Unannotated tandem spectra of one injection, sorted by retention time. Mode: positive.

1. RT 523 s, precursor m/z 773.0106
**minor (<5%)** 87.049	99.085	103.043	115.080	157.110	186.128	233.177	331.211	361.185	371.243	419.226	447.290	477.267	505.338	535.310	563.378	593.349	594.352	621.414	651.393	709.434	710.444	767.480
**moderate (5-20%)** 117.096	157.125	175.136	389.253
**major (>20%)** 773.009

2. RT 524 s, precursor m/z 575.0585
**moderate (5-20%)** 87.050	89.065	407.223	523.303
**major (>20%)** 117.096	144.080	175.140	233.178	313.208	331.209	349.191	371.240	389.252	390.251	418.257	447.289	448.287	465.268	505.332	534.336	563.381	571.694	572.038	572.430	573.370	573.429

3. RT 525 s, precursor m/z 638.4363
**moderate (5-20%)** 157.125	313.200	331.212	349.187	419.260	491.299	553.297	563.378	579.371	581.057	593.382	607.403	609.386
**major (>20%)** 87.049	99.085	115.078	117.096	133.091	166.094	175.136	177.116	233.178	389.250	405.249	447.296	505.333	625.370	635.411

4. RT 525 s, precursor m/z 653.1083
**moderate (5-20%)** 103.081	491.317	651.431
**major (>20%)** 87.050	89.065	99.085	115.080	117.096	133.090	157.127	175.138	177.116	233.177	313.200	331.211	389.247	447.296	477.297	505.338	535.327	563.378	595.401	595.732	596.067	649.412	649.754	650.090	650.426

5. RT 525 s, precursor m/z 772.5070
**minor (<5%)** 81.034	87.048	99.085	103.044	115.081	147.069	157.125	186.128	205.113	215.149	233.177	313.200	331.209	361.187	419.227	447.295	477.259	505.335	563.373	593.349	651.401	709.432	767.476	768.489
**moderate (5-20%)** 117.096	175.137	389.252
**major (>20%)** 772.508

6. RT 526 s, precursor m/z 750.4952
**minor (<5%)** 99.086	103.044	115.079	157.125	161.086	186.127	233.179	313.198	375.204	389.253	433.241	447.290	491.287	505.338	549.328	563.382	607.370	621.413	665.408	723.451	748.835
**moderate (5-20%)** 117.095	175.136	747.487	747.820	748.155	748.488
**major (>20%)** 750.495

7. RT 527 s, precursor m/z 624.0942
**moderate (5-20%)** 87.050	89.065	99.082	115.081	157.126	177.114	233.178	279.234	313.203	331.206	349.187	390.249	429.281	563.375	565.346	579.373	611.366	621.067
**major (>20%)** 117.095	133.090	175.136	389.250	447.294	505.337	621.423	622.032

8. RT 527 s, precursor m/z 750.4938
**minor (<5%)** 81.036	99.085	103.043	115.079	157.106	157.126	175.137	186.127	233.175	313.204	375.197	433.242	447.292	491.286	505.336	549.327	563.377	607.365	665.408	688.123	723.454
**moderate (5-20%)** 117.094	389.251	747.487	747.822	748.154	748.483
**major (>20%)** 750.495

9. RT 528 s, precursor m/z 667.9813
**moderate (5-20%)** 108.090	133.091	137.111	291.219	389.208	429.288	506.338	564.387	622.420	665.432
**major (>20%)** 115.081	117.095	157.125	175.137	233.179	313.198	331.212	371.241	389.252	390.259	447.293	448.298	505.337	563.377	621.417	664.427	664.763	665.092

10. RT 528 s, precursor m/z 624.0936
**moderate (5-20%)** 87.049	115.078	157.128	166.094	313.201	429.280	463.286	506.338	521.328	553.322	611.365
**major (>20%)** 89.063	99.085	117.096	133.091	175.137	177.117	233.177	331.212	389.252	433.267	437.240	447.293	505.334	563.374	621.061	621.413	622.029

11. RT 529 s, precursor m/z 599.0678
**moderate (5-20%)** 87.049	99.085	103.043	115.078	133.089	175.134	313.200	331.213	363.166	371.246	390.253	421.211	448.296	479.246	505.340	537.291	541.328	563.378	564.384	595.329	597.395
**major (>20%)** 117.096	389.254	447.295	596.059	596.394	596.725	597.060

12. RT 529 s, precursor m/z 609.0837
**moderate (5-20%)** 99.087	445.280	469.286	606.720
**major (>20%)** 89.064	115.080	117.095	133.091	157.126	175.138	177.115	233.179	313.201	331.214	371.237	389.255	393.212	433.277	447.294	451.253	505.335	506.339	509.292	563.378	567.333	593.391	606.060	606.392

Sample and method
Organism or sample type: Mus musculus
Mass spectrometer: impact
Infection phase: post
Method: LC-MS C18 positive ESI, maXis Impact
Latitude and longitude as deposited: 32.84 N, 117.26 W
Extract: 50% methanol
Treatment: Trypanosoma cruzi infection (CL+Luc)
Time: day 90 post-infection
Material: feces
Health: Chagas disease (infected)
